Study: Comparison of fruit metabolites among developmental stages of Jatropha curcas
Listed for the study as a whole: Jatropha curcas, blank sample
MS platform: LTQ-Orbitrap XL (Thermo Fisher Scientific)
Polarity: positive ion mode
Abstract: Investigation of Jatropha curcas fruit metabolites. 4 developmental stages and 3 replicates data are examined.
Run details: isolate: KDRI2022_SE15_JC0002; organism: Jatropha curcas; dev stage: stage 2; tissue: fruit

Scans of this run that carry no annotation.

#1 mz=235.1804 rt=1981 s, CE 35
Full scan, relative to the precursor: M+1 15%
86.0330 999
87.0464 66

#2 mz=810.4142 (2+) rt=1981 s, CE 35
665.8124 74
666.5475 102
679.8972 290
680.5543 250
681.4898 48
722.6976 122
736.6109 999
737.6194 190
787.8267 86
788.5101 117
793.6829 61
802.0269 265
1065.4663 72
1164.4685 193
1165.4834 104
1221.5537 63
1222.5330 46

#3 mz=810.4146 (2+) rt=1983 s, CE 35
666.0854 205
680.0582 765
680.9435 143
681.6356 70
722.4025 136
723.0416 96
727.8236 70
736.3533 940
737.1462 999
788.1725 279
789.1041 70
793.6580 74
801.5447 141
802.1580 402
994.4121 78
1065.5563 137
1066.5150 78
1164.4580 290
1165.4991 172
1166.5536 74
1221.5204 120
1222.5972 89

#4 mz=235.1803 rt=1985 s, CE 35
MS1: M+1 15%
86.0550 999
87.0555 55

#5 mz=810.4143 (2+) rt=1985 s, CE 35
666.1371 211
680.0839 812
681.0551 169
722.3729 121
723.1681 137
728.6522 48
736.4102 999
737.1512 996
788.1046 247
789.0251 62
793.1288 97
794.0561 84
801.3721 67
802.0269 422
994.3690 63
1065.4077 111
1066.5295 77
1164.4171 296
1165.5204 191
1166.5867 63
1221.5498 119
1222.5630 78

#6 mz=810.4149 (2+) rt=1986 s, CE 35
665.7903 78
666.6988 79
679.8807 326
680.5347 293
722.6088 147
727.8227 42
736.5472 999
737.5212 193
787.8353 78
788.6140 89
793.2443 55
801.3964 45
802.0154 91
994.4166 41
1065.4291 81
1066.4871 54
1164.4597 192
1165.4700 124
1221.5602 82
1222.5511 56

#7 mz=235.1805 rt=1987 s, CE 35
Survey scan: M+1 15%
86.0569 999
87.0539 51

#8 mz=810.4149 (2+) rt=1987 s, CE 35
666.1529 100
680.1160 474
681.0840 102
722.6706 122
736.5852 999
737.4937 215
788.1368 179
789.1174 41
793.6948 46
801.3799 51
802.1462 266
1065.4395 72
1066.5129 44
1164.4589 196
1165.5696 112
1221.5056 86
1222.5547 46

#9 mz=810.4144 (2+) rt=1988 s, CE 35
666.0901 107
679.7978 288
680.5804 338
722.3789 86
723.0941 77
727.7475 41
736.5941 999
737.5356 164
788.1644 144
794.1438 51
801.4389 42
802.0546 103
1065.5175 79
1066.4854 49
1164.4249 201
1165.4867 120
1166.5292 44
1221.4539 66
1222.5193 50

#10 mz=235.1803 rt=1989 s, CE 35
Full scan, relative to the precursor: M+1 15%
86.0436 999
87.1329 57

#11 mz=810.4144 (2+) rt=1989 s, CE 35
666.0731 224
667.0187 60
680.0605 779
681.0167 187
722.3742 104
723.0661 90
728.2013 64
736.4019 999
737.0475 973
738.0185 119
788.1143 268
793.2145 95
794.0261 62
801.4390 86
802.0601 495
1065.4269 152
1066.5439 86
1164.4387 312
1165.5325 231
1166.6165 64
1221.4370 134
1222.4436 83

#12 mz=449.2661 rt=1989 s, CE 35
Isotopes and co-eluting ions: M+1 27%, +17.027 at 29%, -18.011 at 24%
169.1186 67
245.2732 51
263.2133 63
337.2656 999
383.0409 56
431.1303 609

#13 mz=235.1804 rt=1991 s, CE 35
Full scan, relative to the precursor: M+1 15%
86.0669 999
87.0668 58

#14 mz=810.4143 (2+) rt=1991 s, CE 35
666.0853 182
667.0402 49
680.0524 728
681.0546 163
722.3940 110
723.2051 149
727.6861 49
736.3972 948
737.2449 999
788.0754 217
789.0159 63
793.1634 58
801.7797 434
802.5089 106
994.4138 80
1065.4362 138
1066.4371 59
1164.4744 324
1165.4763 178
1166.4425 50
1221.5930 118
1222.5071 75

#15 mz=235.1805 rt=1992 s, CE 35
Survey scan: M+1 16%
86.0239 999
87.1056 53

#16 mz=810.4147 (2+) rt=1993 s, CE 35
308.1953 55
666.1568 240
679.8735 527
680.6559 500
722.6840 241
728.1252 76
736.4088 999
737.0361 979
738.0239 114
788.1337 294
789.0270 90
793.3840 82
793.9857 55
801.9235 480
994.4302 72
1065.4226 141
1066.4360 84
1164.4584 342
1165.4890 206
1166.5325 70
1221.4489 123
1222.5378 113

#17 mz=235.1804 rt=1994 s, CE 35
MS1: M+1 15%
86.0501 999
87.1186 58

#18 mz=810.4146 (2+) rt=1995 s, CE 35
666.0682 181
679.7916 413
680.4754 454
681.4441 73
722.4077 163
723.0197 81
736.4018 957
737.0827 999
738.0131 93
788.0112 266
789.0098 77
794.0737 69
801.7842 390
802.4367 148
994.4087 78
1065.4736 146
1066.4594 85
1164.4139 319
1165.5327 182
1166.4923 65
1221.5237 115
1222.4836 91

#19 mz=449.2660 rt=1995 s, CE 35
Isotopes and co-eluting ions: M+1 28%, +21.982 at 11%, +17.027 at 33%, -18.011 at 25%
169.0630 80
337.2806 999
351.2337 45
383.0474 94
413.1941 62
430.5174 83
431.1267 531

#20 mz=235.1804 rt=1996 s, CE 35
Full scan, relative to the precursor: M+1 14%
86.0105 999
87.0449 59

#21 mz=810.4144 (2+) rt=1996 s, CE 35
666.1137 212
667.0908 44
679.9102 524
680.6611 490
722.7192 230
736.3998 999
737.0616 979
738.0928 113
787.8773 148
788.5681 146
793.2800 93
794.1795 47
801.9423 524
994.4011 77
995.3572 50
1065.3956 120
1066.4563 86
1164.4857 326
1165.5011 197
1166.5452 66
1221.5504 140
1222.5791 72

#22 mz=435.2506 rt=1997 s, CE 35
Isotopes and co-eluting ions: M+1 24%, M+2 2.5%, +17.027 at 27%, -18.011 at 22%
263.2265 236
337.2507 999
417.2174 290

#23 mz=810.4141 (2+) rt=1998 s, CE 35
308.1534 66
666.0646 248
679.7913 384
680.4925 461
722.3727 107
723.0839 110
727.8336 101
736.3955 999
737.0673 881
738.0584 76
788.0438 274
788.9987 73
793.1327 102
801.7689 208
994.4958 68
1065.4895 155
1066.4597 67
1164.4763 297
1165.5577 205
1166.5476 71
1221.5028 128
1222.5459 81

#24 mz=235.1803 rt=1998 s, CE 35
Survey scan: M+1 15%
86.0334 999
87.0785 63

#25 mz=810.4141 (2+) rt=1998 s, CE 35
665.8777 116
666.5866 111
679.8481 465
680.5453 401
722.3143 91
723.0759 141
727.7025 65
736.2996 927
737.0258 999
738.0856 102
787.8031 132
788.4138 135
789.0876 65
793.7059 109
801.8004 429
802.5078 103
1065.4448 138
1066.4518 67
1164.4468 349
1165.5127 189
1221.4526 128
1222.4951 71

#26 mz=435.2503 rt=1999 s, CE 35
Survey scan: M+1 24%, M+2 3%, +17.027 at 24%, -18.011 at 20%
245.1866 86
263.2088 209
337.2273 999
417.1409 366

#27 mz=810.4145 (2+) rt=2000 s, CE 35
666.2637 225
679.8151 405
680.4881 490
681.4894 61
722.3704 151
722.9764 97
736.3431 999
737.0391 868
737.9365 71
788.1046 258
789.0601 66
792.7853 54
793.6947 78
801.7784 198
994.4772 68
1065.4791 125
1066.5438 75
1164.4553 313
1165.4741 167
1166.4581 62
1221.5647 106
1222.5566 98

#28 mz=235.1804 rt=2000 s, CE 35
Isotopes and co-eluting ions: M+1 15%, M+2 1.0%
86.0269 999
87.0486 61

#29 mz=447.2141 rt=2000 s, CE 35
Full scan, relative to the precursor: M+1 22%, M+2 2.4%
349.2176 999
429.2411 330

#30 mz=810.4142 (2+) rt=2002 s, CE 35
666.1231 249
679.8133 460
680.4826 512
681.4996 49
722.3610 139
723.1616 149
727.6765 65
736.3834 969
737.1129 999
787.8569 155
788.6319 197
793.3654 82
801.4035 69
802.0647 174
994.4316 73
1065.4708 137
1066.4773 91
1164.4636 318
1165.4868 192
1166.5624 70
1221.4137 130
1222.5303 89
